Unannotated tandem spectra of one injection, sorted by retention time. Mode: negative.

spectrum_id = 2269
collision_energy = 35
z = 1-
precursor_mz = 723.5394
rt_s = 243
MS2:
723.5436: 999; 113.0244: 444; 125.0973: 255; 678.6074: 246

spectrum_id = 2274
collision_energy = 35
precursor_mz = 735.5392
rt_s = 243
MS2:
735.5391: 999; 99.0081: 149; 544.4116: 124; 227.7511: 112; 151.0755: 100; 118.1412: 79; 98.0028: 79; 109.0889: 71

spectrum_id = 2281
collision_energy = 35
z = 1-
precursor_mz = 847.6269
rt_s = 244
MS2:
847.6273: 999; 281.2476: 160; 752.2035: 132; 611.7814: 115; 474.2734: 110; 549.5500: 109; 245.7750: 106; 180.0173: 104
200.8621: 102; 342.1718: 98; 430.1960: 98; 332.6723: 96; 160.9416: 93; 207.0821: 89

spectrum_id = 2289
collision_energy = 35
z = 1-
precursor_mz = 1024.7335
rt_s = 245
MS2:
1015.0496: 999; 853.9592: 949; 419.9628: 833; 249.1416: 821; 281.2473: 756; 344.0488: 730; 191.8756: 720; 211.2588: 718
175.1093: 649; 170.8542: 618; 129.8315: 555; 107.0691: 494; 109.9589: 465

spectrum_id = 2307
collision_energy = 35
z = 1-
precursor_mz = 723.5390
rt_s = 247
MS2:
723.5425: 999; 113.0245: 345; 255.2336: 321; 557.6235: 218; 398.3699: 214; 83.0579: 196; 243.8313: 193; 217.1746: 169
89.9614: 166

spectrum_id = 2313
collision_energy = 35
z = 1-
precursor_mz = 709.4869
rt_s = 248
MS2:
281.2491: 999; 694.1773: 526; 387.2443: 462

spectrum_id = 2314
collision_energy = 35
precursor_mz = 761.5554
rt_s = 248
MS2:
761.5560: 999; 111.0809: 255; 483.3284: 223; 267.1957: 205; 357.6807: 184; 253.2159: 167; 597.6304: 167; 175.9810: 154
161.1622: 139; 147.1707: 134; 93.9312: 129; 120.1205: 119

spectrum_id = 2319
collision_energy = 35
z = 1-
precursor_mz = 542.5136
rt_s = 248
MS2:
116.8878: 999; 75.9575: 909; 211.7567: 889; 464.7108: 880; 416.9974: 877; 104.0400: 850; 210.2200: 843; 77.9931: 843
138.9043: 742

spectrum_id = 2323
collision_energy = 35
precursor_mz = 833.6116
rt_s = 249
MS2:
833.6110: 999; 255.2314: 220; 281.2470: 173; 403.8819: 108; 198.8950: 90; 148.9669: 79; 101.8957: 71; 125.8583: 66
104.1098: 60; 92.0467: 60

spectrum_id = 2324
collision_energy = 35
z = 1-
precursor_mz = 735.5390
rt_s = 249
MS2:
735.5402: 999; 255.2315: 297; 300.1484: 205; 680.0275: 202; 493.4470: 200; 281.3035: 192; 503.5259: 180; 111.0809: 170
339.6811: 170; 443.0537: 165; 389.0268: 161; 314.0971: 161; 323.1378: 161; 224.8991: 152; 99.1021: 91; 88.1244: 91

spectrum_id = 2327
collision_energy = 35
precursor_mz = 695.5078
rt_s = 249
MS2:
281.2475: 999; 542.5950: 834; 294.2325: 796; 624.0048: 789; 543.5669: 734; 205.1317: 723; 113.0237: 702

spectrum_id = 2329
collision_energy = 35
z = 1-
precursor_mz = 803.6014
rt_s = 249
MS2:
803.6001: 999; 199.9492: 152; 450.3469: 143; 189.0210: 139; 148.1605: 130; 127.9843: 115; 105.0380: 110; 94.1242: 86

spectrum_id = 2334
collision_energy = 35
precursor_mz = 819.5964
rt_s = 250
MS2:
819.5895: 999; 295.2267: 632; 125.0964: 510; 759.5385: 455; 281.2466: 393; 751.5723: 385; 438.1809: 316; 340.2907: 294
305.0537: 287; 230.0617: 279; 278.9413: 273; 225.0637: 270; 140.0942: 213; 106.9252: 185; 104.9355: 168

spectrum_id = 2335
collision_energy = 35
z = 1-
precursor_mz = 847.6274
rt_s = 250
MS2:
847.6247: 999; 787.5640: 349; 295.2275: 190; 830.2397: 179; 587.1726: 169; 800.9202: 159; 815.9655: 159; 207.0899: 157
484.3748: 146; 176.8001: 141; 137.9216: 138; 177.9118: 137; 113.8848: 112; 114.0217: 106; 104.0832: 97; 93.8880: 82

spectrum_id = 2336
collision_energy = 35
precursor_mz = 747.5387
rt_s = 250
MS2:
747.5378: 999; 368.9984: 232; 277.7255: 229; 363.3806: 201; 433.8303: 201; 253.2159: 195; 251.2242: 186; 103.9299: 160
150.0213: 155; 113.9297: 111

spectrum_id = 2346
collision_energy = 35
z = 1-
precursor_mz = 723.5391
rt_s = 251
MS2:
723.5444: 999; 113.0245: 320; 255.2327: 166; 87.0825: 112; 298.1811: 109; 503.7548: 105; 199.9769: 99; 622.3076: 98
374.8115: 95; 497.2808: 92; 237.2701: 86

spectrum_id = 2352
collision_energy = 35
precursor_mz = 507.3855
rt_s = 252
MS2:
507.3856: 999; 461.3325: 74; 379.2288: 34; 337.1822: 29; 187.8871: 18; 221.1248: 16; 388.7133: 15; 97.9592: 14
170.9635: 14; 94.0397: 14; 236.0334: 14; 472.4205: 13

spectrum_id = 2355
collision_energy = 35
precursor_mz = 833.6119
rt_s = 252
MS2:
833.6116: 999; 255.2315: 256; 295.2253: 118; 297.2422: 95; 246.1743: 89; 329.3295: 86; 167.2170: 79; 189.8138: 75
324.6940: 75; 177.9026: 73; 179.1068: 72; 190.9574: 70; 159.9984: 63; 150.8725: 61; 136.9470: 58; 116.1158: 56
98.1338: 51; 110.1084: 47; 92.9596: 35

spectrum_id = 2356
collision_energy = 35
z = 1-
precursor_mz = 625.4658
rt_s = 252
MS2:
125.0965: 999; 579.2559: 935; 315.0604: 909; 236.1042: 908; 447.1594: 753; 158.9743: 572; 221.1530: 513; 100.9333: 448
586.2438: 441; 336.2024: 426; 242.7861: 413; 101.0243: 382; 375.8550: 381; 150.0463: 375; 270.8121: 362

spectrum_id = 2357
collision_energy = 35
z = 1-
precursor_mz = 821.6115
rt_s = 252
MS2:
821.6103: 999; 761.5523: 423; 125.0965: 414; 775.5701: 410; 297.2421: 200; 281.2477: 186; 295.2258: 133; 267.1948: 119
647.5903: 101; 417.5023: 98; 187.0960: 96; 445.0571: 95; 444.2021: 94; 264.7561: 92; 361.8459: 90; 161.0705: 88
148.1810: 83; 261.1325: 82; 152.9370: 81; 186.9673: 81; 198.9602: 79; 241.2440: 77; 168.9691: 76; 152.9735: 69
126.9417: 65; 113.8843: 65; 122.1083: 61; 99.0636: 56

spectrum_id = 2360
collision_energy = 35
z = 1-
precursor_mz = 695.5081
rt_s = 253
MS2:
232.0986: 999; 454.2132: 955; 435.4173: 924; 168.8828: 909; 434.3415: 893; 692.2850: 883; 259.8038: 881; 381.4674: 880
274.8455: 850; 177.8671: 848

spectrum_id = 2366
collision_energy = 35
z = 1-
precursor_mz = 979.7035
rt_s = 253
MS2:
381.1519: 999; 559.5104: 920; 143.8940: 892; 495.8672: 812; 404.2625: 770; 265.8233: 709; 211.1297: 703; 166.9960: 648
132.1675: 558; 149.9770: 552; 112.0035: 528

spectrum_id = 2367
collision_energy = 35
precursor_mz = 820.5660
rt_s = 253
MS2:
760.5452: 999; 297.2419: 789; 255.2315: 389; 650.1468: 112; 607.0917: 107; 343.2626: 102; 500.3281: 95; 466.7838: 94
374.4566: 91; 358.2837: 87; 325.7837: 87; 240.8880: 81; 202.0560: 73; 136.0980: 60; 126.8919: 57; 93.9381: 54
106.9172: 50; 121.9289: 50; 93.9646: 47; 89.0459: 39

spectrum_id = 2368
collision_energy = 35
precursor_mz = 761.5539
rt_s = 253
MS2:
761.5534: 999; 485.3464: 243; 293.2117: 229; 422.8548: 221; 335.8538: 212; 546.2225: 209; 173.0806: 201; 397.3186: 196
258.0970: 187; 583.0603: 181; 223.2262: 172; 137.9946: 154

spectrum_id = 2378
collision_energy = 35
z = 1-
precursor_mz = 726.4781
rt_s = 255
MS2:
112.9857: 999; 128.9817: 308; 313.9002: 292; 347.1219: 266

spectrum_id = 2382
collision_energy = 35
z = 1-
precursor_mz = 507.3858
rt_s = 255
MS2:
507.3857: 999; 461.3318: 34; 379.2299: 21; 337.1827: 14; 365.2150: 8; 174.9561: 8; 350.1489: 8; 388.3366: 7
75.1032: 7

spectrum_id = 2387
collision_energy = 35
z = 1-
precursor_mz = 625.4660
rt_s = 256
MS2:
125.0968: 999; 447.1575: 731; 579.2537: 695; 625.4629: 670; 100.9329: 576; 221.1535: 464; 293.1737: 460; 302.7714: 450
150.8659: 429; 344.8837: 426; 93.8709: 421; 114.1516: 417; 416.3140: 401; 359.2507: 391

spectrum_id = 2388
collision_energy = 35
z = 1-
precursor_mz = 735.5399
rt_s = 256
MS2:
735.5402: 999; 705.8417: 452; 715.4948: 416; 262.9589: 385; 140.9320: 313; 109.9571: 251

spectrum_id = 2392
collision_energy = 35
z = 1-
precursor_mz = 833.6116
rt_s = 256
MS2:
833.6116: 999; 297.2420: 128; 251.9747: 111; 440.8990: 106; 255.2307: 104; 213.8135: 103; 293.3494: 95; 209.0794: 95
246.9538: 91; 205.9087: 90; 111.0808: 82; 100.9186: 57

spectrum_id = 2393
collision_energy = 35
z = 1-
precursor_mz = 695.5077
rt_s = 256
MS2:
602.2264: 999; 644.5163: 988; 613.6876: 938; 611.1160: 874; 321.3370: 841; 202.1900: 809; 404.3530: 787; 498.3387: 782
375.7025: 771; 169.0092: 713

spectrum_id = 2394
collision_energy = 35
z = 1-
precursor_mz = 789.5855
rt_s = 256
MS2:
789.5860: 999; 281.2474: 290; 511.3599: 216; 111.0809: 186; 173.0808: 179; 295.2254: 175; 698.5715: 133; 579.1132: 128
525.3393: 125; 331.1982: 119; 473.0172: 118; 457.7123: 117; 310.8208: 116; 217.9639: 102; 136.0036: 86

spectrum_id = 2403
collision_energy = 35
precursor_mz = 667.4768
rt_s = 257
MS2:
353.8322: 999; 327.1614: 937; 260.8878: 876; 80.0091: 861; 112.9852: 847; 126.8351: 839; 221.8635: 837; 374.6644: 835

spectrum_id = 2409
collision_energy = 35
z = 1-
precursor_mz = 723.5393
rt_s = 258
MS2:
723.5451: 999; 113.0244: 493; 534.7093: 341; 264.1196: 316; 167.8207: 286

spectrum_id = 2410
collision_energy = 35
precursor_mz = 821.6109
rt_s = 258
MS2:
821.6114: 999; 761.5484: 484; 775.5707: 428; 125.0965: 356; 281.2472: 283; 297.2411: 245; 255.2317: 234; 261.1327: 166
206.0453: 156; 697.9230: 142; 187.0963: 139; 216.8619: 135; 252.9325: 128; 135.8866: 95; 120.8974: 89; 102.0870: 88
98.9012: 75; 93.9907: 71; 94.0238: 69

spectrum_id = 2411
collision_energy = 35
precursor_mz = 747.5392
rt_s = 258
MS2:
747.5367: 999; 619.9276: 435; 684.9036: 369; 259.1488: 364; 711.8302: 364; 417.0894: 363; 441.0265: 362; 306.0656: 350
369.2255: 340; 242.9671: 325; 235.0118: 323; 183.1016: 303; 122.0207: 236; 91.8710: 174

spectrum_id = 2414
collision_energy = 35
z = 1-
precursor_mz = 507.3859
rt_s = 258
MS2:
507.3857: 999; 461.3323: 73; 379.2314: 18; 77.9051: 13; 105.1263: 13; 375.1854: 12

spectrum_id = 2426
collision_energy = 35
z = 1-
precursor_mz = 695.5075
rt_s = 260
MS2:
173.4034: 999; 173.4125: 201; 281.2475: 140; 110.5293: 117; 510.5496: 106; 94.7714: 95; 129.7498: 95; 91.1852: 91
95.8454: 90; 265.3932: 88

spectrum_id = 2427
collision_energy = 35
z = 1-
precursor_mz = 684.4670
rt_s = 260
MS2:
506.3186: 999; 112.9848: 920; 638.4171: 733; 158.9743: 635; 203.1821: 482

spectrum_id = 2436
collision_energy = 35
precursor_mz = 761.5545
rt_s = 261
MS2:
761.5543: 999; 255.2312: 357; 551.3807: 250; 407.2328: 232; 146.0068: 212; 404.9928: 212; 286.1782: 206; 187.8298: 200
153.8876: 194; 176.9990: 185; 119.0907: 174

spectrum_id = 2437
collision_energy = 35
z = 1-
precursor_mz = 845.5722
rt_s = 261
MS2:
786.5591: 999; 778.5864: 527; 297.2423: 420; 714.1373: 381; 598.7582: 346; 562.0967: 343; 461.6922: 339; 735.9292: 322
125.0959: 311; 457.9967: 308; 194.8170: 287; 148.9323: 241; 147.0280: 239; 127.1347: 210; 99.8847: 181

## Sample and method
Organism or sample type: Homo sapiens
Acquired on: Obitrap ID-X Tribrid
Time: 2-10 days (fresh, pre-placement)
Decomposition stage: Fresh
Material: tibial bone
Clinical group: deceased body donor
Method: HILIC, negative ESI, metabolomics
Title: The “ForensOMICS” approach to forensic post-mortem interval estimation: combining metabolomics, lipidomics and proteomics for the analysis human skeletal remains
